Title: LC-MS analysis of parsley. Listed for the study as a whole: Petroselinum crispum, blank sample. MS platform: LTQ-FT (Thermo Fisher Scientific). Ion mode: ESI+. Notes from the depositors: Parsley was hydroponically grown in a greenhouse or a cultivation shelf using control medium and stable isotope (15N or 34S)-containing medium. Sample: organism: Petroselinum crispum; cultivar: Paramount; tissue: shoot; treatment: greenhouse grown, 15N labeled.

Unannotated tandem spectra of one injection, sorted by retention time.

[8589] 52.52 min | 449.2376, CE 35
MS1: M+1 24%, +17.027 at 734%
243.1491	80
251.0873	76
257.0703	123
258.9682	163
285.1566	89
287.1366	338
344.8175	123
363.3615	103
365.4097	260
375.0050	83
385.4045	69
406.8018	151
413.4833	195
417.0797	83
420.0198	161
431.1753	999
431.9889	75
434.4129	102

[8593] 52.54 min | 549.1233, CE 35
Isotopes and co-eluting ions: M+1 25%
301.0386	999
463.0487	63

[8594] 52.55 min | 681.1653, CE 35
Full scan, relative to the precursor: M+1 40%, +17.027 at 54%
286.0469	97
301.0681	999
433.2224	26
463.0751	41
505.1077	35
512.9946	29
549.1892	439
595.1384	61
663.1616	40

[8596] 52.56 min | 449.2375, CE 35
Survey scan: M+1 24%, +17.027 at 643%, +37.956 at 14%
155.0362	178
235.0691	140
242.2676	132
261.1858	97
273.3187	82
284.0907	110
287.1819	892
293.3360	170
303.0996	87
311.2713	97
324.1893	105
357.0823	110
373.3887	162
377.1437	316
389.4256	265
403.1458	326
431.3450	999
432.1475	83

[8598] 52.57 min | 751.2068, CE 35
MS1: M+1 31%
271.0252	874
272.1017	521
313.1303	26
433.1690	37
434.1050	32
503.0652	84
504.1940	132
519.1343	552
520.1461	999
733.9095	24

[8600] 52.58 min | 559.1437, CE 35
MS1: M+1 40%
244.8511	66
255.3037	70
273.1271	96
310.2555	91
311.2133	141
359.2328	91
395.1318	325
396.2883	164
399.0132	65
411.4841	65
427.3115	63
437.1560	68
459.1567	75
505.5085	66
515.3616	287
526.8104	89
527.4618	63
541.1492	999

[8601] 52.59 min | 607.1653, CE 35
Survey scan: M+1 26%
271.0549	999
475.0703	634
589.0784	72

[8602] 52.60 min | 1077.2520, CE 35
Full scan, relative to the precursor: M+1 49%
540.8991	412
573.4817	390
591.9265	336
616.2772	348
650.3079	370
669.1786	336
739.5259	353
828.2113	279
856.4802	985
894.8464	841
895.8505	350
944.9689	594
1033.3496	938
1041.3923	535
1047.6464	496
1049.3755	792
1050.1412	305
1065.3563	999

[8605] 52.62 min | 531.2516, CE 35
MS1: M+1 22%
251.0246	27
261.3291	115
283.2495	22
363.0670	21
383.1578	43
401.2071	50
455.2544	72
457.2718	254
473.2321	518
485.3088	60
487.1846	46
495.3165	36
499.1194	162
509.9193	20
513.2095	999
514.1306	42

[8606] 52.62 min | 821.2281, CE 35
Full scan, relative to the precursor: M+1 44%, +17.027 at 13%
287.1426	868
305.1960	149
307.2968	118
325.1783	266
337.1613	393
355.1438	868
373.0521	555
499.0898	270
517.2150	999
534.8574	352
623.0973	162
624.8903	115
772.4528	247
773.1301	154
785.1769	246
789.3166	157
802.5069	732
803.2521	602

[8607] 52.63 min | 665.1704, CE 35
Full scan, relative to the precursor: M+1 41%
271.0999	999
417.2000	27
433.0992	23
533.0912	588
632.7877	35
647.2310	21

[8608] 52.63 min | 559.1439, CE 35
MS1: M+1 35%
273.2417	160
305.1085	105
311.1242	312
363.1276	290
379.1273	99
389.1735	98
395.1349	387
396.2981	113
423.1904	109
455.2591	112
476.0380	83
487.1841	161
515.2673	402
519.1765	88
523.2636	120
531.4037	162
540.1401	326
541.1932	999

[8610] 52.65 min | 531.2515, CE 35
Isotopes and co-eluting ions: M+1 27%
252.9538	31
261.2108	180
279.2894	23
383.1241	47
391.3354	25
401.1055	27
455.3115	44
457.1755	205
473.2309	544
485.2156	73
487.1262	36
495.2502	34
499.1050	61
513.2233	999
514.1116	20

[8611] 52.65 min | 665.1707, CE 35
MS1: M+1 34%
271.0188	999
313.1660	21
433.1631	25
533.1427	609
565.0986	23

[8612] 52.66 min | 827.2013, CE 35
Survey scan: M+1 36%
271.0857	564
291.1554	53
312.9851	20
433.0698	70
475.2115	27
519.0963	999
557.1176	23
579.1819	47
651.1160	56
740.9321	24

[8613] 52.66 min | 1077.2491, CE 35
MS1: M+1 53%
461.0692	579
600.6454	511
658.3192	193
659.6442	169
667.4375	621
672.1305	222
724.6102	566
827.5730	168
839.7462	313
909.5247	314
929.7488	474
988.9299	279
1011.8329	259
1029.3055	779
1032.4229	603
1043.9268	204
1049.5356	999
1059.4725	352

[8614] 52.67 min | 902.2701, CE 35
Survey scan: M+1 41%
263.3318	111
283.0507	243
339.9546	229
376.8352	165
558.5110	179
592.4427	230
654.3830	205
705.0621	166
726.7098	151
737.0012	273
739.9343	233
801.2856	325
840.4647	126
843.0698	276
870.4760	165
884.2007	999

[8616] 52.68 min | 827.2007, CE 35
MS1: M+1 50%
271.0427	558
291.1237	44
433.1348	68
475.0678	21
519.0726	999
561.2095	23
579.1315	53
651.3068	31
740.9157	24

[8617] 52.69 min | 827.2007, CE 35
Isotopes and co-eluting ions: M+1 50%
271.0436	566
272.0625	356
291.0533	52
433.1608	43
434.1356	55
476.1778	31
501.9965	38
519.1036	604
520.1179	999
558.0972	28
562.0596	25
579.0211	27
580.1714	70
652.1384	31
741.2635	25
742.0714	23
810.3427	29

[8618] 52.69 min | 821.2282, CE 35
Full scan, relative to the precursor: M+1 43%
271.1103	146
287.1254	999
305.3323	101
325.2476	94
337.1709	336
355.2590	605
373.0713	218
517.0294	456
519.3319	95
535.1364	329
623.0844	84
645.6465	123
759.2511	106
772.4442	249
773.2156	157
789.4373	125
802.5660	306
803.1742	501

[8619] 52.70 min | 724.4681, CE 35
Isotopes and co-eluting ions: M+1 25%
257.9866	33
259.1081	33
264.9857	28
271.3400	80
272.0928	53
286.0348	121
287.0868	111
301.0907	933
302.1788	999
436.1899	31
476.1772	57
506.2841	48
549.0828	93
550.1525	301
638.0513	224
680.2029	75
706.2146	84
707.1437	96

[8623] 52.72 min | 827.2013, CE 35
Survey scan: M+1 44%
271.0999	612
272.0348	364
291.1865	50
310.0154	20
313.0948	34
432.9910	43
434.2239	57
476.0744	25
519.1068	660
520.0845	999
558.1169	32
579.3719	25
580.1667	66
652.1358	32
704.1645	28
742.0228	47
810.1772	33

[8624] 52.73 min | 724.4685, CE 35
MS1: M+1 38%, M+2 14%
258.1287	34
259.0990	33
271.0148	39
272.1804	68
286.1456	154
287.1616	159
301.1144	902
302.1279	999
322.7740	38
464.1768	45
506.1489	28
549.1003	48
550.1724	250
561.2103	33
638.0432	184
680.1976	76
706.1613	126
707.1344	110

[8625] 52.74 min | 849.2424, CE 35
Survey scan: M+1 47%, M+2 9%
270.9973	428
433.0406	56
519.0347	999
564.9982	106
583.1329	113
763.0091	22
787.0502	208
813.1788	69
831.0579	664

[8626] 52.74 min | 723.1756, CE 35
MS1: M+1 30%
258.1127	42
271.0597	121
272.0944	92
286.0421	97
301.0623	999
433.0684	34
434.0573	63
435.1838	29
463.1648	20
475.1547	25
549.1110	177
637.1210	129
678.9669	25
704.5606	32
705.2335	25

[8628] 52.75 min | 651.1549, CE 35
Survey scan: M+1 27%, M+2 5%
271.0667	999
433.0455	50
475.1959	28
519.1127	599
565.0655	52

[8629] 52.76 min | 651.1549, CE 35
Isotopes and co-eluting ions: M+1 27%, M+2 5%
271.1412	999
272.0908	781
404.2313	28
433.1185	38
434.0922	47
475.2184	25
476.1277	34
502.2981	22
519.1403	310
520.0822	842
565.2955	36
566.1625	67
634.2527	23

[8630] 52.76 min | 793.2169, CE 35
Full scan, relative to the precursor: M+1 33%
271.1078	911
433.0976	91
475.1199	35
519.0927	999
545.2734	45
707.1693	38
775.2943	21

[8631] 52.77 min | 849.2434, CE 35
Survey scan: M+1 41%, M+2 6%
271.0492	477
367.0576	24
433.0106	56
519.1708	999
539.0609	21
565.2056	103
583.1695	70
601.1564	23
787.1937	229
813.1242	71
830.6703	102
831.2809	487

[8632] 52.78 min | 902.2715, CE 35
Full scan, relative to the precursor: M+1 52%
302.2652	271
485.2711	557
519.2326	529
520.2279	486
522.2498	306
652.6373	272
697.8126	672
708.2840	319
713.4205	510
715.3804	826
733.0667	239
740.2675	795
751.9450	272
768.2119	234
828.1436	539
840.6553	356
858.2095	999
870.0201	323
